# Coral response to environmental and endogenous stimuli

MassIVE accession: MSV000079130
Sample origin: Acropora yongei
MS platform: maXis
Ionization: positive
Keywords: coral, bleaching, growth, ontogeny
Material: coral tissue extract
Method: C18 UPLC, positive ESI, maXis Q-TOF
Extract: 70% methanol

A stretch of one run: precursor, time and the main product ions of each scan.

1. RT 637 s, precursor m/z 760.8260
158.966 <389> 200.948 <213> 216.926 <198> 218.921 <423> 226.951 <1000>
294.941 <382> 320.232 <188> 327.196 <245> 336.918 <285> 352.902 <266>
354.891 <213> 362.927 <310> 393.290 <470> 420.881 <204> 421.902 <273>
436.879 <179> 494.563 <295> 758.580 <182>

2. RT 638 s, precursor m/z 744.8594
158.968 <136> 174.952 <126> 175.962 <134> 184.068 <141> 200.949 <1000>
208.104 <170> 226.948 <212> 228.952 <131> 249.203 <183> 268.960 <259>
309.003 <167> 336.923 <623> 373.240 <188> 385.231 <131> 404.914 <338>
472.913 <243> 543.390 <152> 561.478 <136>

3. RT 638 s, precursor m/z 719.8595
158.962 <279> 218.927 <161> 226.948 <1000> 243.942 <258> 245.949 <176>
294.939 <249> 362.911 <308> 369.157 <179> 378.910 <276> 380.810 <176>
444.979 <170> 447.918 <243> 466.543 <199> 472.897 <191> 481.308 <173>
563.507 <167> 652.366 <188> 666.856 <232>

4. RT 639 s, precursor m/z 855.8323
176.054 <147> 200.954 <153> 226.948 <1000> 243.933 <217> 252.111 <147>
294.939 <295> 295.000 <190> 297.171 <150> 311.924 <147> 362.941 <319>
378.915 <150> 379.908 <214> 446.904 <314> 498.895 <367> 514.894 <166>
516.889 <169> 537.907 <156> 692.810 <172>

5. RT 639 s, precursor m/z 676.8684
128.948 <105> 176.974 <113> 200.950 <1000> 201.951 <124> 226.954 <148>
228.956 <103> 243.949 <105> 252.869 <118> 263.117 <111> 268.930 <113>
320.946 <103> 336.924 <394> 338.929 <190> 386.172 <126> 406.915 <109>
419.844 <99> 494.999 <111> 636.466 <101>

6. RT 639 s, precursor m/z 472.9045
134.997 <74> 158.959 <80> 184.881 <86> 200.247 <86> 200.951 <1000>
209.112 <115> 226.955 <96> 240.190 <137> 270.979 <78> 294.931 <119>
336.933 <125> 362.919 <119> 373.336 <78> 381.789 <82> 403.016 <78>
471.227 <112> 471.320 <219> 471.400 <94>

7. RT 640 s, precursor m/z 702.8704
90.976 <45> 158.964 <94> 226.949 <1000> 227.952 <52> 258.943 <46>
265.962 <47> 294.930 <153> 295.081 <48> 296.851 <47> 362.924 <176>
363.932 <50> 366.975 <54> 384.898 <57> 397.938 <51> 399.193 <50>
430.904 <82> 485.406 <48> 542.817 <51>

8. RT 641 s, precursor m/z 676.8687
135.001 <149> 200.949 <1000> 226.950 <648> 243.933 <106> 265.955 <133>
270.964 <154> 270.987 <108> 336.923 <430> 337.927 <110> 355.203 <117>
362.923 <117> 367.197 <113> 382.352 <138> 402.935 <108> 438.877 <159>
462.874 <133> 514.866 <120> 642.449 <126>

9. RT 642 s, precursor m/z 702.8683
140.959 <76> 158.966 <187> 200.954 <89> 226.948 <1000> 227.944 <119>
228.958 <73> 243.941 <63> 294.932 <210> 296.851 <61> 299.011 <67>
345.255 <93> 347.006 <81> 349.275 <67> 354.910 <75> 362.926 <204>
430.905 <88> 530.855 <71> 567.463 <86>

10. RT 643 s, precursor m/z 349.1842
107.983 <806> 123.072 <597> 148.110 <839> 148.908 <1000> 174.120 <274>
198.005 <952> 199.976 <677> 213.012 <629> 216.040 <484> 218.031 <613>
218.143 <920> 230.056 <645> 250.223 <677> 292.144 <710> 333.156 <629>
347.218 <645>

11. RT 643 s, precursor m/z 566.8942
140.138 <75> 158.961 <572> 216.921 <97> 217.934 <70> 226.949 <1000>
227.956 <86> 240.044 <84> 247.129 <83> 253.144 <81> 255.110 <95>
275.153 <81> 294.939 <100> 332.216 <87> 368.310 <59> 508.364 <95>
524.405 <65> 548.520 <62> 565.309 <61>

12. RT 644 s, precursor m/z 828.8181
200.947 <296> 216.920 <345> 226.948 <1000> 285.932 <284> 294.936 <307>
336.920 <383> 352.891 <374> 362.918 <342> 389.329 <171> 404.900 <171>
420.880 <901> 422.877 <490> 430.912 <275> 556.857 <244> 557.880 <174>
558.861 <191> 625.749 <209> 735.831 <174>

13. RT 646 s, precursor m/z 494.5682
159.973 <61> 189.051 <55> 208.886 <51> 209.073 <59> 222.184 <56>
242.282 <108> 273.093 <79> 280.126 <56> 307.187 <72> 321.194 <72>
349.233 <48> 357.147 <51> 359.072 <66> 359.132 <66> 382.304 <75>
447.153 <73> 492.272 <114> 494.561 <1000>

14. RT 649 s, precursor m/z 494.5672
129.988 <81> 156.954 <93> 158.960 <109> 179.102 <84> 207.135 <101>
218.918 <66> 226.944 <78> 227.958 <80> 235.181 <84> 243.939 <70>
289.104 <95> 295.103 <70> 309.822 <84> 342.958 <77> 358.149 <83>
438.251 <83> 476.228 <77> 494.564 <1000>

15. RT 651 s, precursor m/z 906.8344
158.960 <259> 200.966 <188> 223.093 <162> 226.952 <1000> 294.933 <278>
304.254 <159> 362.927 <574> 382.997 <153> 430.910 <909> 452.239 <148>
495.777 <173> 498.895 <185> 500.909 <179> 501.884 <170> 566.880 <173>
566.904 <327> 619.821 <142> 685.264 <170>

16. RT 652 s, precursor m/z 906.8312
216.925 <172> 226.950 <1000> 227.954 <179> 243.945 <188> 247.148 <182>
270.973 <169> 294.937 <166> 362.920 <584> 413.260 <214> 419.909 <188>
430.914 <695> 485.933 <162> 498.903 <357> 500.176 <198> 503.242 <182>
552.478 <162> 567.879 <240> 667.869 <169>

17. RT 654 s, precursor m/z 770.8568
158.964 <260> 161.018 <110> 184.065 <126> 200.952 <108> 216.925 <101>
226.951 <1000> 228.952 <141> 294.941 <641> 362.926 <465> 411.163 <110>
430.912 <368> 431.915 <108> 501.160 <145> 504.856 <106> 505.871 <106>
512.896 <132> 567.388 <260> 567.487 <130>

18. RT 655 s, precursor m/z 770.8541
158.963 <216> 226.951 <1000> 292.886 <136> 292.944 <138> 294.939 <389>
306.895 <128> 337.921 <126> 341.199 <123> 362.172 <146> 362.928 <696>
422.367 <141> 430.911 <385> 468.861 <126> 472.912 <153> 488.885 <254>
584.772 <143> 700.546 <138> 768.786 <121>

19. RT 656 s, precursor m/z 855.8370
158.964 <294> 200.951 <222> 226.950 <1000> 237.007 <231> 265.960 <161>
294.940 <322> 339.144 <181> 352.892 <308> 364.174 <158> 379.928 <172>
391.926 <167> 430.908 <297> 430.954 <164> 446.899 <358> 447.899 <578>
498.933 <189> 514.879 <239> 515.889 <197>

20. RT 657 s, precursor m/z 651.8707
158.972 <317> 172.102 <137> 174.965 <160> 175.967 <177> 189.067 <166>
200.969 <166> 226.966 <1000> 227.986 <163> 242.016 <145> 242.956 <169>
243.954 <297> 288.143 <137> 294.957 <230> 311.951 <267> 333.975 <154>
353.275 <134> 383.195 <134> 414.230 <134>

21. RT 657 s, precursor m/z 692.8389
132.993 <142> 200.963 <260> 216.938 <579> 226.965 <1000> 265.980 <147>
267.171 <142> 282.970 <145> 284.949 <140> 294.960 <247> 336.947 <303>
352.811 <142> 352.927 <211> 354.923 <195> 354.994 <182> 355.932 <155>
401.349 <142> 689.566 <150> 690.567 <142>

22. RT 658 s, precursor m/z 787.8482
159.000 <432> 200.992 <199> 226.997 <1000> 228.006 <320> 243.992 <317>
295.004 <218> 310.986 <190> 311.012 <187> 363.007 <399> 378.991 <202>
379.992 <302> 381.037 <245> 405.003 <178> 430.999 <236> 445.119 <233>
447.998 <254> 449.021 <190> 783.863 <181>

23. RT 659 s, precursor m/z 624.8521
158.998 <219> 200.993 <809> 207.950 <191> 216.966 <776> 217.045 <215>
218.961 <358> 226.997 <1000> 244.005 <260> 249.227 <207> 267.209 <199>
271.176 <215> 284.969 <236> 310.266 <260> 336.989 <195> 489.408 <224>
554.497 <207> 563.627 <203> 592.465 <264>

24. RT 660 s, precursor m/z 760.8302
216.984 <286> 217.997 <204> 218.973 <255> 227.010 <1000> 286.006 <162>
295.017 <291> 311.003 <162> 352.990 <482> 353.038 <179> 354.999 <230>
363.025 <392> 393.407 <277> 402.203 <210> 405.026 <202> 420.994 <401>
422.990 <280> 431.032 <244> 489.014 <196>

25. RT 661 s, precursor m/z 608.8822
135.035 <111> 150.155 <125> 159.004 <90> 201.000 <1000> 202.002 <96>
216.975 <127> 227.004 <367> 245.177 <90> 252.932 <90> 266.027 <217>
311.010 <86> 337.014 <199> 347.336 <94> 407.187 <107> 430.129 <98>
498.520 <117> 547.601 <86> 606.536 <125>

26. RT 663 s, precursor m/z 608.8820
135.032 <86> 199.018 <77> 200.995 <1000> 206.934 <69> 227.001 <215>
245.168 <66> 251.220 <78> 252.939 <80> 266.016 <84> 283.084 <75>
319.985 <71> 336.994 <208> 405.015 <87> 425.972 <87> 457.935 <75>
474.930 <80> 576.994 <68> 606.575 <69>

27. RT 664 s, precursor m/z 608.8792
96.940 <140> 109.044 <116> 130.013 <148> 133.015 <131> 200.991 <1000>
216.966 <155> 218.961 <121> 226.993 <211> 294.164 <128> 294.990 <128>
323.104 <172> 339.221 <121> 347.259 <126> 387.228 <131> 540.986 <184>
558.923 <121> 605.738 <126> 606.490 <165>

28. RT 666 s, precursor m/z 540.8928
130.008 <244> 135.022 <149> 158.990 <111> 198.004 <116> 199.121 <144>
200.987 <1000> 203.055 <98> 204.023 <100> 205.082 <156> 223.173 <93>
226.992 <102> 271.035 <129> 336.969 <96> 337.002 <107> 359.338 <111>
417.394 <98> 469.269 <104> 495.384 <111>

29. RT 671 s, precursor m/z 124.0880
93.051 <207> 106.072 <1000> 107.080 <793> 108.087 <123> 120.087 <194>
121.096 <353> 122.103 <385>

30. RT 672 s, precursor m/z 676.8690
158.986 <114> 200.963 <1000> 201.966 <101> 226.964 <250> 243.957 <114>
248.097 <106> 263.152 <90> 265.979 <90> 283.285 <112> 294.945 <200>
336.941 <409> 337.945 <128> 392.943 <124> 394.322 <106> 394.926 <110>
404.938 <86> 499.400 <101> 526.930 <101>

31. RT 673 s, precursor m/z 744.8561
158.972 <246> 200.962 <1000> 226.963 <276> 265.980 <396> 270.993 <178>
277.944 <145> 294.951 <229> 330.267 <164> 336.946 <877> 337.942 <161>
341.078 <169> 362.964 <183> 391.001 <158> 404.931 <243> 410.873 <210>
430.935 <216> 543.217 <164> 566.847 <145>

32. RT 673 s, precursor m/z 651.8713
125.037 <182> 150.138 <175> 158.970 <175> 174.965 <133> 179.077 <135>
200.966 <204> 218.931 <147> 226.964 <1000> 243.958 <457> 244.962 <133>
294.177 <147> 294.959 <213> 308.873 <135> 311.944 <296> 378.943 <142>
381.108 <140> 554.467 <152> 583.336 <145>

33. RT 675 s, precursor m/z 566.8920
112.888 <58> 158.965 <507> 160.966 <61> 176.979 <86> 184.886 <57>
197.980 <65> 216.934 <91> 226.950 <1000> 240.141 <71> 265.959 <65>
266.095 <74> 294.939 <63> 325.207 <65> 344.880 <55> 355.088 <54>
433.186 <55> 477.309 <106> 507.256 <65>

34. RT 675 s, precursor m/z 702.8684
90.981 <64> 104.018 <55> 158.964 <109> 197.980 <64> 215.892 <73>
216.921 <75> 226.951 <1000> 261.148 <55> 263.120 <58> 294.938 <314>
294.996 <80> 323.233 <54> 362.924 <203> 395.909 <56> 430.912 <109>
498.927 <73> 543.432 <57> 634.803 <56>

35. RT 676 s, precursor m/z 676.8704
135.004 <93> 158.964 <276> 189.017 <100> 200.953 <1000> 201.948 <93>
215.065 <106> 226.952 <276> 336.927 <428> 337.941 <93> 338.937 <95>
352.904 <95> 385.258 <114> 404.914 <102> 406.946 <90> 514.462 <104>
519.072 <90> 584.905 <134> 614.535 <107>

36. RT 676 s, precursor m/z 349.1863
135.107 <134> 193.052 <103> 221.928 <95> 230.053 <52> 347.171 <111>
347.320 <62> 349.185 <1000>

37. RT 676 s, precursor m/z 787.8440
139.068 <180> 226.955 <1000> 228.944 <174> 243.946 <339> 244.064 <193>
289.143 <205> 294.937 <311> 310.917 <180> 310.926 <283> 311.923 <230>
336.926 <177> 342.268 <186> 362.927 <373> 379.915 <264> 381.957 <196>
446.828 <180> 448.905 <180> 516.934 <280>

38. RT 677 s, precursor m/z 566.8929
158.962 <989> 159.962 <85> 161.021 <131> 200.951 <94> 226.949 <1000>
227.950 <195> 228.917 <133> 236.917 <116> 237.107 <105> 294.933 <241>
311.080 <85> 313.267 <133> 317.101 <107> 359.882 <120> 387.194 <129>
395.164 <107> 507.161 <112> 564.508 <90>

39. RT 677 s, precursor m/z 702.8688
158.959 <181> 173.083 <87> 218.914 <66> 226.951 <1000> 227.951 <86>
239.971 <71> 282.180 <72> 294.937 <193> 295.941 <117> 296.862 <62>
306.893 <65> 362.919 <350> 364.932 <58> 385.156 <58> 396.875 <62>
404.924 <58> 431.923 <69> 633.333 <66>

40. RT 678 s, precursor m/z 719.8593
158.960 <634> 174.954 <224> 200.956 <244> 226.946 <1000> 243.939 <264>
255.118 <180> 294.931 <247> 310.923 <292> 314.000 <210> 362.918 <342>
378.908 <305> 379.157 <197> 379.913 <356> 404.912 <197> 446.903 <322>
472.896 <302> 498.890 <197> 540.891 <275>

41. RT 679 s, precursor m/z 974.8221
135.055 <150> 175.959 <161> 226.947 <1000> 294.939 <150> 342.868 <167>
362.926 <233> 363.930 <167> 427.879 <144> 430.340 <233> 430.912 <398>
498.899 <798> 507.856 <164> 566.884 <424> 567.913 <147> 634.868 <375>
635.915 <190> 668.820 <173> 750.216 <147>

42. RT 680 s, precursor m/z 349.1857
109.041 <157> 150.127 <115> 240.046 <89> 279.190 <77> 301.050 <70>
337.173 <110> 347.182 <80> 349.182 <1000>

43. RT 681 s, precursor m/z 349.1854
91.048 <122> 109.103 <91> 120.078 <97> 128.948 <143> 150.124 <128>
156.984 <99> 164.939 <93> 216.932 <66> 226.955 <135> 230.063 <110>
240.058 <77> 291.154 <75> 294.174 <118> 297.096 <79> 303.146 <70>
326.048 <91> 347.183 <112> 349.180 <1000>

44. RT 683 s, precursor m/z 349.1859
150.131 <719> 153.932 <877> 225.169 <895> 228.057 <509> 232.072 <754>
237.117 <561> 305.152 <1000> 347.180 <877>

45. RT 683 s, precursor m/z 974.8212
226.965 <482> 294.956 <626> 298.063 <156> 362.949 <339> 430.938 <1000>
460.030 <230> 476.963 <166> 497.148 <163> 498.936 <320> 519.483 <160>
531.899 <169> 546.871 <192> 567.943 <172> 568.906 <153> 634.920 <326>
640.892 <160> 647.843 <179> 702.925 <240>

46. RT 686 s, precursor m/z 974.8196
135.032 <178> 159.001 <348> 200.998 <290> 216.981 <184> 227.006 <1000>
295.006 <259> 337.000 <161> 363.016 <583> 431.017 <808> 433.018 <178>
497.928 <172> 499.018 <261> 567.029 <368> 624.906 <158> 635.022 <431>
652.017 <158> 703.026 <310> 839.775 <161>

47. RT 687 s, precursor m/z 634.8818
107.992 <50> 158.992 <363> 159.994 <42> 193.118 <38> 200.990 <76>
223.126 <49> 226.993 <1000> 249.047 <50> 265.995 <46> 279.244 <43>
294.920 <42> 294.995 <107> 338.332 <39> 362.990 <102> 379.995 <45>
429.235 <39> 431.233 <40> 631.529 <39>

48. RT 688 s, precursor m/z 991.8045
121.010 <302> 158.993 <486> 201.996 <216> 226.994 <1000> 446.998 <220>
447.988 <627> 500.001 <235> 515.966 <322> 524.045 <208> 582.972 <286>
583.987 <337> 609.551 <259> 634.989 <255> 650.974 <208> 741.945 <286>
785.593 <208> 809.356 <227> 923.990 <208>

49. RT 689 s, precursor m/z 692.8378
151.166 <118> 158.982 <217> 200.980 <144> 213.084 <130> 216.952 <410>
226.981 <1000> 268.980 <113> 285.971 <132> 294.977 <173> 309.330 <120>
336.973 <140> 352.933 <109> 354.947 <115> 355.949 <118> 362.979 <136>
396.151 <120> 423.083 <107> 627.352 <132>

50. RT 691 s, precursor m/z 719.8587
106.959 <201> 158.978 <363> 175.970 <214> 180.818 <208> 201.009 <191>
226.970 <1000> 228.977 <201> 242.941 <287> 242.965 <221> 243.961 <535>
289.186 <178> 294.969 <366> 310.955 <456> 311.954 <214> 379.935 <211>
393.349 <195> 404.957 <234> 521.797 <188>

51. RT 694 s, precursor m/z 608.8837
129.989 <119> 150.931 <89> 158.963 <181> 174.084 <104> 200.953 <1000>
216.917 <115> 226.953 <151> 232.065 <99> 243.083 <110> 267.874 <88>
294.942 <89> 298.115 <89> 310.951 <101> 441.293 <101> 506.321 <86>
524.300 <91> 539.446 <93> 581.489 <97>

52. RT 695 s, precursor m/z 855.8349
158.964 <181> 166.907 <139> 218.928 <155> 226.952 <1000> 227.953 <142>
242.929 <144> 354.886 <147> 380.925 <139> 380.970 <142> 430.921 <186>
446.909 <199> 500.927 <155> 582.881 <152> 658.804 <139> 719.679 <147>
787.862 <173> 805.805 <142> 819.802 <184>

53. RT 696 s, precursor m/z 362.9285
90.976 <126> 90.996 <102> 133.104 <119> 148.122 <151> 149.114 <117>
150.130 <131> 158.966 <1000> 159.971 <124> 179.149 <124> 208.106 <121>
230.066 <457> 231.070 <165> 233.058 <153> 241.058 <160> 291.161 <138>
295.117 <117> 307.159 <151> 346.221 <104>

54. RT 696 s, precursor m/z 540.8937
129.986 <122> 150.933 <147> 158.965 <272> 200.955 <1000> 200.994 <113>
226.954 <159> 227.958 <95> 255.125 <154> 265.973 <107> 268.935 <116>
271.060 <102> 289.916 <95> 290.944 <136> 309.203 <109> 326.905 <98>
345.292 <141> 500.412 <116> 538.322 <104>

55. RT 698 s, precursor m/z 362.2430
90.980 <215> 122.982 <190> 123.085 <240> 158.970 <1000> 158.998 <211>
176.976 <211> 179.151 <276> 180.154 <190> 184.983 <186> 214.908 <208>
226.958 <283> 228.054 <197> 230.068 <308> 231.073 <211> 233.125 <151>
240.099 <226> 241.105 <204> 344.252 <151>

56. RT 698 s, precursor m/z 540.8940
103.014 <94> 107.975 <71> 132.993 <76> 135.008 <94> 150.139 <84>
158.973 <104> 197.982 <80> 200.961 <1000> 215.998 <63> 249.166 <78>
252.978 <63> 265.974 <83> 267.085 <112> 268.980 <71> 347.279 <68>
385.256 <81> 407.184 <88> 538.316 <71>

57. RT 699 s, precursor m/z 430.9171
90.982 <209> 107.018 <96> 148.943 <75> 158.905 <103> 158.975 <1000>
159.980 <93> 160.981 <108> 226.969 <501> 227.145 <71> 242.065 <71>
293.195 <90> 294.959 <123> 295.116 <98> 311.317 <179> 317.279 <86>
375.281 <76> 385.290 <104> 429.344 <121>

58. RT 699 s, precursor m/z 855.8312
158.978 <280> 200.968 <221> 226.968 <1000> 243.960 <374> 265.975 <228>
268.960 <180> 294.964 <256> 311.025 <218> 312.065 <246> 323.084 <218>
408.060 <225> 422.923 <190> 446.935 <235> 447.931 <422> 472.935 <291>
472.965 <221> 474.963 <204> 540.918 <187>

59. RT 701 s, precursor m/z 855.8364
158.987 <171> 226.974 <1000> 242.961 <175> 243.977 <194> 251.125 <194>
271.009 <190> 294.972 <178> 310.960 <175> 313.951 <209> 362.960 <355>
369.178 <168> 378.956 <336> 446.907 <184> 447.952 <390> 494.244 <181>
514.945 <444> 650.934 <346> 720.925 <171>

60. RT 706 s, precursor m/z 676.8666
158.979 <234> 200.975 <318> 226.976 <333> 227.979 <218> 266.994 <181>
294.972 <240> 336.958 <1000> 337.966 <274> 352.237 <190> 362.958 <196>
397.164 <162> 404.954 <704> 405.952 <249> 406.953 <184> 472.954 <461>
540.948 <199> 673.486 <199> 673.631 <171>

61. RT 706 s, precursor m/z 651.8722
158.978 <285> 179.990 <163> 209.138 <136> 226.973 <1000> 242.951 <166>
243.966 <277> 266.225 <144> 266.313 <141> 294.965 <155> 311.956 <155>
312.059 <180> 313.069 <186> 321.199 <139> 366.947 <136> 378.961 <152>
388.898 <227> 411.890 <144> 464.970 <147>

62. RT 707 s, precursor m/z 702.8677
158.960 <104> 216.908 <39> 226.947 <1000> 227.853 <38> 227.952 <71>
228.949 <55> 243.931 <77> 263.127 <38> 272.934 <39> 294.935 <97>
350.114 <50> 362.919 <112> 420.876 <38> 430.158 <39> 430.900 <50>
436.862 <37> 608.826 <39> 699.306 <40>

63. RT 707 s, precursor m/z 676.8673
158.958 <96> 159.038 <79> 200.948 <1000> 226.947 <172> 265.959 <106>
268.960 <82> 294.935 <68> 336.918 <448> 337.237 <108> 349.191 <80>
362.934 <76> 393.285 <215> 405.901 <113> 544.873 <72> 592.434 <80>
615.853 <80> 625.860 <85> 652.810 <76>

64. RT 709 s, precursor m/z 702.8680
67.918 <65> 158.953 <235> 176.958 <56> 226.938 <1000> 227.022 <49>
228.933 <72> 251.101 <57> 294.921 <206> 333.931 <52> 362.905 <250>
362.990 <52> 393.281 <47> 407.267 <47> 430.885 <75> 451.809 <46>
498.884 <55> 511.880 <47> 530.865 <56>

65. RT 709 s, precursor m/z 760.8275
125.120 <313> 153.054 <280> 158.951 <448> 200.940 <603> 216.907 <851>
217.913 <285> 218.907 <336> 226.936 <1000> 270.958 <453> 294.919 <430>
352.879 <776> 353.893 <262> 354.871 <393> 392.989 <304> 420.864 <893>
543.832 <276> 558.008 <290> 688.786 <313>

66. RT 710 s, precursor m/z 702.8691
151.061 <53> 158.949 <73> 226.930 <1000> 228.937 <97> 239.939 <53>
244.165 <48> 277.178 <41> 294.909 <206> 296.968 <42> 327.870 <62>
352.218 <46> 362.895 <251> 363.897 <69> 373.128 <43> 429.162 <42>
430.866 <85> 438.179 <63> 568.435 <51>

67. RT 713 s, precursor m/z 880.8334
158.941 <112> 217.069 <1000> 226.912 <265> 228.921 <102> 294.893 <145>
362.871 <108> 401.876 <143> 414.204 <122> 472.820 <276> 537.818 <106>
567.807 <114> 569.377 <110> 608.764 <426> 673.816 <125> 676.746 <169>
744.692 <104> 747.818 <110> 767.438 <114>

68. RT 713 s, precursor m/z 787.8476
158.938 <170> 226.916 <1000> 242.909 <134> 243.903 <516> 244.938 <197>
284.864 <131> 294.888 <229> 311.879 <161> 362.871 <131> 378.863 <165>
379.855 <226> 413.201 <158> 413.245 <175> 430.844 <195> 443.077 <141>
447.830 <165> 624.771 <161> 709.272 <182>

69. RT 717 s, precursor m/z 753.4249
158.922 <235> 200.889 <142> 218.860 <133> 226.886 <325> 336.831 <149>
342.992 <130> 375.734 <128> 393.191 <161> 435.776 <166> 685.255 <1000>
685.389 <133> 686.253 <223> 687.247 <159> 709.185 <292> 710.193 <161>
711.183 <147> 751.186 <137> 751.388 <135>

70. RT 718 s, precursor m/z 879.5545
158.918 <102> 200.898 <84> 215.031 <46> 216.869 <43> 217.046 <1000>
218.047 <86> 218.131 <50> 218.860 <47> 226.894 <68> 265.881 <78>
336.830 <174> 404.804 <74> 467.061 <57> 472.771 <89> 540.731 <69>
605.639 <47> 650.678 <53> 875.448 <48>

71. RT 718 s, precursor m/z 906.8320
190.966 <141> 226.882 <531> 246.066 <134> 273.109 <144> 362.812 <414>
373.071 <127> 404.808 <153> 430.783 <1000> 432.783 <132> 498.747 <495>
499.751 <134> 501.746 <146> 532.705 <206> 559.765 <136> 566.722 <251>
625.687 <139> 686.261 <163> 838.586 <127>

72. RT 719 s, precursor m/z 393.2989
198.967 <541> 226.882 <803> 254.995 <394> 262.955 <869> 276.888 <213>
279.147 <721> 287.041 <443> 289.128 <361> 325.057 <918> 376.091 <1000>

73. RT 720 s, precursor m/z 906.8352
158.936 <374> 200.918 <223> 226.915 <974> 226.953 <278> 294.886 <326>
311.881 <223> 362.868 <630> 363.867 <267> 370.025 <201> 401.880 <205>
420.809 <253> 430.844 <1000> 452.061 <223> 490.801 <209> 498.822 <472>
566.795 <798> 631.048 <201> 634.765 <216>

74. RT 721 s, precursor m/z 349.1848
162.982 <1000> 179.075 <672> 210.142 <967> 241.062 <590> 291.178 <262>
347.243 <344>
